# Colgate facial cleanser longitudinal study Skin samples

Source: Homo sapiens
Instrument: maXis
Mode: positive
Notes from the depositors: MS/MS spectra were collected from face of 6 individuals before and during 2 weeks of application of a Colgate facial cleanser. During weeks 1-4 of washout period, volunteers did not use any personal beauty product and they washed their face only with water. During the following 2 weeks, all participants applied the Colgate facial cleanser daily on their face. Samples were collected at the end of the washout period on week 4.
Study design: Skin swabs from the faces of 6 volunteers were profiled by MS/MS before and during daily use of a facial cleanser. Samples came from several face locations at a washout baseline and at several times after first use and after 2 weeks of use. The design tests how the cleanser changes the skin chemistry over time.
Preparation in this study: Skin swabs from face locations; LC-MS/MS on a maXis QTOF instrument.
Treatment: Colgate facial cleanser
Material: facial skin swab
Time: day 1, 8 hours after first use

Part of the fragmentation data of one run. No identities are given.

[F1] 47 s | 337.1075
139.0360 | 67%; 181.0936 | 62%; 205.0864 | 60%; 264.9738 | 59%; 276.8284 | 58%; 277.0632 | 63%; 293.2077 | 93%; 308.9562 | 100%;
309.1580 | 67%; 311.1649 | 58%; 313.1487 | 44%; 314.9210 | 58%

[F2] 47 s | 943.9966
227.0855 | 10%; 277.7151 | 5%; 353.0689 | 12%; 354.0665 | 15%; 355.1168 | 16%; 407.2523 | 8%; 444.0059 | 7%; 456.9892 | 3%;
535.0811 | 8%; 563.9646 | 13%; 635.1697 | 8%; 653.9761 | 12%; 655.9438 | 13%; 681.0270 | 11%; 825.9139 | 3%; 831.3100 | 8%;
923.0847 | 10%; 943.9874 | 100%

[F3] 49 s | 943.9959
143.1073 | 7%; 228.0797 | 3%; 243.1132 | 4%; 287.1328 | 3%; 321.1353 | 7%; 376.1533 | 11%; 397.1360 | 4%; 442.4789 | 7%;
639.0125 | 4%; 645.2086 | 6%; 655.1736 | 1%; 679.5292 | 3%; 703.9868 | 3%; 736.9111 | 4%; 739.9388 | 5%; 767.9238 | 4%;
816.7478 | 4%; 846.8887 | 8%; 932.0956 | 2%; 942.0359 | 5%; 943.9947 | 100%

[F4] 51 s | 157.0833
116.9783 | 18%; 125.0041 | 20%; 157.0851 | 100%

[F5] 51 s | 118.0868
117.0559 | 11%; 118.0854 | 100%

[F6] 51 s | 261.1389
132.1011 | 34%; 150.0570 | 42%; 195.1689 | 45%; 197.1377 | 41%; 207.1359 | 41%; 213.1801 | 36%; 227.1153 | 27%; 242.1109 | 52%;
242.1479 | 49%; 243.0841 | 44%; 243.1366 | 100%; 243.1801 | 35%; 243.2318 | 54%; 244.1162 | 31%; 244.1499 | 55%; 255.9957 | 20%

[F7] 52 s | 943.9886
211.0818 | 8%; 249.0597 | 7%; 267.0244 | 8%; 314.0734 | 10%; 386.1137 | 6%; 422.8931 | 8%; 490.0714 | 8%; 493.1716 | 11%;
635.3342 | 11%; 688.0683 | 5%; 784.9467 | 5%; 865.0207 | 3%; 871.9733 | 7%; 899.9766 | 6%; 943.9935 | 100%

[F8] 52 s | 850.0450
216.9451 | 4%; 228.9200 | 4%; 248.9130 | 5%; 249.0592 | 5%; 268.9186 | 7%; 299.9219 | 5%; 319.9347 | 4%; 328.9597 | 7%;
388.9816 | 7%; 501.0467 | 5%; 543.9456 | 5%; 563.9739 | 8%; 655.9584 | 5%; 675.9621 | 10%; 808.0032 | 100%; 808.9993 | 21%;
810.0045 | 5%; 850.0497 | 31%

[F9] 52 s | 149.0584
105.0369 | 19%; 149.0601 | 100%

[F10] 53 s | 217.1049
137.1350 | 54%; 155.0825 | 100%; 169.9902 | 68%; 173.1062 | 87%; 181.1320 | 80%

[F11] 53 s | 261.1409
86.0983 | 48%; 117.0695 | 25%; 132.0869 | 10%; 163.1131 | 28%; 174.0194 | 25%; 190.9283 | 27%; 198.1022 | 35%; 218.1166 | 29%;
233.0355 | 20%; 238.9778 | 31%; 243.1273 | 100%; 243.2036 | 20%; 243.3047 | 24%; 244.1109 | 14%

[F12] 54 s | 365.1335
89.0519 | 70%; 161.1007 | 100%; 167.0739 | 69%; 175.1290 | 56%; 188.0619 | 17%; 211.0882 | 62%; 225.0438 | 60%; 233.0692 | 38%;
233.0999 | 36%; 236.0546 | 88%; 249.0759 | 83%; 303.2282 | 57%; 306.0977 | 61%; 337.1981 | 77%; 342.1613 | 73%; 348.2434 | 50%;
363.1906 | 48%

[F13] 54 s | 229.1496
86.0984 | 85%; 105.0312 | 54%; 111.1150 | 86%; 118.0836 | 98%; 127.1124 | 44%; 128.9491 | 47%; 145.1220 | 52%; 149.0551 | 100%;
150.0635 | 54%; 151.1081 | 61%; 183.1133 | 60%; 186.9565 | 59%; 204.9675 | 68%; 210.1580 | 59%; 211.0901 | 38%; 211.1284 | 42%;
212.0990 | 44%

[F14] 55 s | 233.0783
86.0924 | 100%; 93.0699 | 78%; 131.9870 | 75%; 132.1072 | 75%; 140.0059 | 52%; 169.1473 | 69%; 173.0873 | 89%; 175.0976 | 59%;
187.1598 | 49%; 190.1620 | 73%; 215.0587 | 40%; 216.1415 | 75%; 217.1442 | 49%; 231.0777 | 40%

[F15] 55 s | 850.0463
234.9733 | 5%; 244.0058 | 4%; 249.9061 | 4%; 285.9180 | 5%; 429.9626 | 4%; 460.9825 | 6%; 523.7551 | 5%; 543.9766 | 6%;
675.9845 | 9%; 808.0049 | 100%; 809.0094 | 25%; 850.0522 | 40%

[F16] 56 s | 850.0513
175.9936 | 11%; 248.9068 | 11%; 274.9549 | 11%; 318.9569 | 10%; 320.9181 | 9%; 350.9854 | 10%; 359.9700 | 11%; 451.9417 | 10%;
452.9453 | 9%; 471.9339 | 9%; 495.6852 | 10%; 543.9442 | 12%; 561.9308 | 10%; 563.9529 | 31%; 655.9633 | 9%; 675.9830 | 9%;
676.9888 | 16%; 678.8795 | 9%; 807.8412 | 10%; 807.9891 | 100%; 808.9818 | 18%; 809.0193 | 15%

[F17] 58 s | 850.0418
246.9338 | 7%; 248.1053 | 11%; 248.9305 | 10%; 256.9747 | 8%; 299.9074 | 8%; 314.9709 | 7%; 326.9561 | 9%; 328.9409 | 9%;
328.9730 | 8%; 350.8499 | 8%; 431.9881 | 7%; 451.9853 | 11%; 469.9551 | 8%; 543.9631 | 17%; 563.9124 | 7%; 563.9600 | 13%;
583.9809 | 7%; 675.9975 | 12%; 807.9203 | 29%; 808.0145 | 100%; 809.0229 | 23%; 809.0889 | 17%

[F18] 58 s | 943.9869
171.0816 | 69%; 227.0950 | 67%; 365.1327 | 40%; 528.7105 | 67%; 585.1586 | 60%; 724.5500 | 79%; 819.0809 | 100%; 923.1967 | 51%;
940.3315 | 43%

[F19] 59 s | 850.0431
177.0679 | 6%; 209.9202 | 8%; 227.9288 | 6%; 233.0770 | 7%; 245.9322 | 7%; 247.9475 | 5%; 249.9200 | 5%; 299.9255 | 9%;
320.9138 | 6%; 431.9504 | 10%; 432.9252 | 5%; 482.9829 | 4%; 507.1372 | 5%; 523.9729 | 7%; 535.0729 | 7%; 543.9532 | 6%;
564.0434 | 5%; 655.9814 | 14%; 675.9987 | 14%; 808.0060 | 100%; 809.0068 | 22%; 850.0544 | 33%

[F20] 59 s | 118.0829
118.0621 | 29%; 118.0872 | 100%; 118.1219 | 16%

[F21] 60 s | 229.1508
103.0711 | 31%; 118.0859 | 69%; 149.0550 | 24%; 159.9760 | 42%; 184.9329 | 42%; 186.9523 | 26%; 187.1707 | 46%; 193.1207 | 61%;
205.9608 | 31%; 211.1331 | 100%; 213.1066 | 46%; 227.0940 | 42%

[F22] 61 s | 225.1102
95.0879 | 19%; 96.0905 | 26%; 105.0309 | 5%; 127.1124 | 15%; 167.0955 | 18%; 167.1459 | 14%; 189.1291 | 10%; 191.0279 | 13%;
191.1433 | 14%; 225.1124 | 100%

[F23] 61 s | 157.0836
97.0619 | 15%; 98.0575 | 19%; 106.9908 | 15%; 125.0013 | 21%; 157.0868 | 100%

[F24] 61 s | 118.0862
118.0466 | 20%; 118.0663 | 22%; 118.0851 | 100%; 118.1234 | 16%

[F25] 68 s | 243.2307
95.0843 | 14%; 127.0753 | 17%; 183.0991 | 12%; 225.1369 | 5%; 226.1146 | 17%; 243.2291 | 100%

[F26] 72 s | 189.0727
98.9715 | 23%; 144.0799 | 47%; 146.0601 | 95%; 160.0742 | 14%; 170.0646 | 34%; 189.0729 | 100%

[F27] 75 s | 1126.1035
188.0713 | 41%; 189.0705 | 5%; 205.0973 | 100%; 206.0985 | 14%; 922.0146 | 16%

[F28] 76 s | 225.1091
120.0794 | 14%; 123.1158 | 3%; 127.1104 | 16%; 137.0244 | 17%; 141.9720 | 15%; 157.9737 | 14%; 166.1010 | 14%; 167.0844 | 17%;
170.0567 | 14%; 183.1106 | 20%; 189.1658 | 19%; 209.1898 | 16%; 225.1110 | 100%

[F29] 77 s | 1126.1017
188.0719 | 40%; 205.0972 | 100%; 206.1012 | 12%; 922.0186 | 32%; 923.0146 | 6%

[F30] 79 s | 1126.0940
188.0676 | 41%; 189.0739 | 10%; 205.0974 | 100%; 206.0960 | 7%; 922.0063 | 32%; 923.0058 | 7%

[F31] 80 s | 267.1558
105.0697 | 12%; 136.0569 | 11%; 139.1097 | 10%; 144.1032 | 4%; 163.1499 | 6%; 171.0914 | 4%; 183.1081 | 17%; 185.0618 | 7%;
188.0731 | 11%; 195.1137 | 6%; 201.9135 | 9%; 206.1057 | 10%; 245.1052 | 6%; 249.0987 | 14%; 249.1514 | 6%; 251.2459 | 9%;
267.1535 | 100%

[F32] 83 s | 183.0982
97.9670 | 5%; 131.9774 | 4%; 141.9584 | 3%; 158.9702 | 4%; 159.9663 | 11%; 165.0913 | 6%; 166.0901 | 4%; 177.9825 | 7%;
178.9902 | 3%; 183.1015 | 100%

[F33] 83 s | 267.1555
109.0646 | 18%; 121.0686 | 25%; 133.1087 | 12%; 135.1257 | 18%; 136.0729 | 14%; 137.1029 | 20%; 146.1006 | 14%; 157.0995 | 14%;
161.0973 | 23%; 167.1100 | 15%; 177.0899 | 16%; 183.1005 | 14%; 188.0706 | 16%; 197.1209 | 13%; 207.1030 | 13%; 209.1235 | 14%;
209.1922 | 25%; 232.2139 | 14%; 249.1489 | 13%; 249.2285 | 15%; 251.2460 | 13%; 267.1541 | 100%

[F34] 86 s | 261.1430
127.0963 | 8%; 130.0548 | 5%; 131.0498 | 7%; 188.0663 | 5%; 192.0496 | 6%; 198.1094 | 2%; 200.1154 | 2%; 243.1391 | 6%;
244.1211 | 5%; 244.9355 | 3%; 245.1162 | 8%; 261.1410 | 100%

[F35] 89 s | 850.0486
227.9220 | 6%; 228.9050 | 6%; 229.1546 | 6%; 248.9208 | 9%; 258.9624 | 6%; 274.9279 | 5%; 319.9216 | 5%; 339.9381 | 8%;
345.9127 | 6%; 351.0380 | 4%; 370.8444 | 8%; 431.9523 | 4%; 442.9656 | 5%; 451.9500 | 5%; 502.0254 | 7%; 655.9797 | 9%;
675.9825 | 14%; 694.0149 | 4%; 807.9968 | 100%; 809.0069 | 34%; 810.0150 | 9%; 850.0467 | 35%

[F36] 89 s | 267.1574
85.1016 | 10%; 121.0791 | 12%; 125.0941 | 4%; 129.0507 | 8%; 151.0694 | 9%; 169.1267 | 11%; 183.1060 | 19%; 189.1273 | 12%;
207.0868 | 12%; 209.0752 | 7%; 217.0201 | 6%; 249.0866 | 5%; 251.2379 | 8%; 267.1549 | 100%

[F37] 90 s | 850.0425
201.0575 | 8%; 227.9235 | 7%; 257.9322 | 8%; 289.9365 | 9%; 299.9302 | 13%; 307.1995 | 5%; 370.9756 | 8%; 431.9778 | 8%;
446.1032 | 7%; 451.9439 | 9%; 457.1130 | 5%; 532.9558 | 9%; 543.9713 | 5%; 548.9428 | 5%; 563.9646 | 5%; 565.0070 | 6%;
675.9771 | 11%; 678.0080 | 5%; 693.9848 | 5%; 808.0125 | 100%; 809.0039 | 20%; 809.9974 | 5%

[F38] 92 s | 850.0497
225.1088 | 7%; 245.9322 | 4%; 320.9131 | 6%; 320.9820 | 5%; 328.9705 | 5%; 353.1168 | 5%; 359.9378 | 4%; 431.9391 | 6%;
432.1063 | 6%; 563.9904 | 7%; 609.3936 | 5%; 635.9680 | 4%; 675.9852 | 20%; 693.9875 | 6%; 808.0026 | 100%; 809.0083 | 10%;
850.0383 | 23%

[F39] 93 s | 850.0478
248.9249 | 6%; 320.9202 | 6%; 327.2229 | 5%; 408.1587 | 4%; 424.0396 | 5%; 451.9639 | 5%; 460.9763 | 6%; 543.9458 | 5%;
618.0916 | 4%; 675.9778 | 11%; 676.9895 | 5%; 703.9443 | 4%; 807.9961 | 100%; 809.0048 | 10%; 850.0425 | 25%

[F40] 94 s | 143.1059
97.0570 | 18%; 97.1013 | 26%; 107.0864 | 26%; 113.9595 | 16%; 125.0959 | 78%; 131.9747 | 16%; 143.1092 | 100%

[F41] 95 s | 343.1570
105.0304 | 16%; 116.0766 | 20%; 156.0747 | 11%; 163.0759 | 100%; 181.0825 | 29%; 183.1007 | 34%; 184.1044 | 10%; 191.1799 | 12%;
265.1378 | 9%; 292.2016 | 13%; 317.2055 | 11%; 325.0903 | 12%; 325.9474 | 11%; 327.1963 | 23%; 341.1811 | 14%; 341.2459 | 9%

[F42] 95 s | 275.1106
109.1013 | 12%; 168.1114 | 9%; 183.0973 | 10%; 214.2239 | 19%; 217.1363 | 13%; 247.0565 | 9%; 251.9911 | 11%; 255.1333 | 12%;
256.9818 | 10%; 257.2543 | 21%; 275.1118 | 100%

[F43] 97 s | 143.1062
98.1025 | 25%; 107.0818 | 19%; 110.0304 | 4%; 125.0540 | 13%; 125.0965 | 17%; 132.9726 | 29%; 143.1042 | 100%

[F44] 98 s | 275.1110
116.0675 | 12%; 132.1586 | 3%; 151.0764 | 18%; 197.0425 | 11%; 258.3108 | 5%; 273.1758 | 14%; 275.1100 | 100%

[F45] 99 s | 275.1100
147.0805 | 10%; 147.1142 | 12%; 161.0158 | 13%; 173.0618 | 6%; 211.1272 | 8%; 232.8199 | 6%; 233.1619 | 7%; 239.1729 | 8%;
257.1467 | 14%; 257.2050 | 7%; 257.2508 | 14%; 273.2634 | 11%; 275.1108 | 100%

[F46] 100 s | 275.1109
125.0903 | 8%; 158.9633 | 5%; 159.0999 | 7%; 162.0406 | 8%; 173.0936 | 11%; 174.0528 | 10%; 176.1250 | 8%; 181.0688 | 8%;
187.0259 | 7%; 241.0865 | 10%; 264.1312 | 6%; 273.0803 | 5%; 273.1564 | 7%; 273.1782 | 9%; 275.1085 | 100%

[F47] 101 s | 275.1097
85.0414 | 11%; 128.0673 | 7%; 132.0804 | 8%; 134.0489 | 10%; 182.9443 | 4%; 184.0751 | 6%; 217.1058 | 12%; 231.0904 | 9%;
236.0285 | 5%; 241.1436 | 13%; 242.1556 | 7%; 246.9142 | 10%; 257.2433 | 14%; 260.0948 | 7%; 273.1021 | 11%; 275.1088 | 100%

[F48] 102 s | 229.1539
86.0894 | 24%; 101.1004 | 27%; 114.0620 | 17%; 116.0676 | 60%; 123.0745 | 22%; 125.1021 | 7%; 131.1088 | 22%; 153.0966 | 23%;
159.0674 | 22%; 167.0653 | 60%; 211.0984 | 18%; 212.1399 | 28%; 229.1518 | 100%

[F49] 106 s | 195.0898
138.0699 | 11%; 152.0691 | 24%; 155.9756 | 10%; 171.0428 | 3%; 171.9622 | 15%; 177.0877 | 10%; 185.0088 | 9%; 195.0909 | 100%

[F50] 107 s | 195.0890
107.0735 | 9%; 133.0846 | 7%; 135.1184 | 10%; 163.0740 | 6%; 170.9686 | 5%; 195.0885 | 100%

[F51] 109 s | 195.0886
107.0480 | 12%; 151.1077 | 16%; 195.0884 | 100%

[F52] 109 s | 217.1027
97.0662 | 80%; 144.0814 | 88%; 176.1081 | 76%; 181.0734 | 61%; 183.1036 | 100%; 195.0417 | 27%; 199.0925 | 47%

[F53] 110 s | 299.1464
121.0396 | 13%; 122.0708 | 12%; 163.0930 | 13%; 205.1051 | 19%; 215.1961 | 12%; 221.0474 | 17%; 221.2314 | 16%; 239.1451 | 15%;
251.1276 | 4%; 257.2494 | 100%; 258.2500 | 13%; 283.1755 | 11%; 297.1349 | 25%; 299.1456 | 36%

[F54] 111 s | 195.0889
102.0668 | 8%; 107.0447 | 9%; 139.0420 | 8%; 195.0895 | 100%

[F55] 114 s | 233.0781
87.0549 | 100%; 168.9505 | 84%; 199.1294 | 33%; 211.1093 | 59%

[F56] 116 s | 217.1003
110.1033 | 17%; 173.1005 | 7%; 183.1031 | 100%

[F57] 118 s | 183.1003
95.0819 | 11%; 97.9662 | 8%; 119.0928 | 10%; 131.9757 | 10%; 137.0943 | 12%; 141.9584 | 7%; 153.0193 | 7%; 159.9670 | 30%;
160.9802 | 2%; 165.0941 | 7%; 177.9805 | 12%; 183.0975 | 100%

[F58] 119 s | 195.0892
131.9760 | 7%; 136.0040 | 5%; 179.0341 | 5%; 195.0882 | 100%

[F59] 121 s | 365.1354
100.1189 | 7%; 115.0833 | 9%; 139.0563 | 10%; 152.0688 | 11%; 167.0733 | 9%; 175.0077 | 9%; 182.1141 | 7%; 186.0877 | 9%;
192.0357 | 9%; 205.0411 | 8%; 206.1132 | 8%; 233.0653 | 7%; 257.0929 | 8%; 302.8888 | 7%; 303.1566 | 8%; 305.1503 | 15%;
307.1543 | 9%; 315.1693 | 7%; 327.0939 | 8%; 347.0262 | 10%; 363.1638 | 18%; 365.1337 | 100%

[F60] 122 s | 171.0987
99.0769 | 10%; 100.1088 | 12%; 141.9830 | 11%; 148.0192 | 12%; 162.0092 | 9%; 171.0970 | 100%
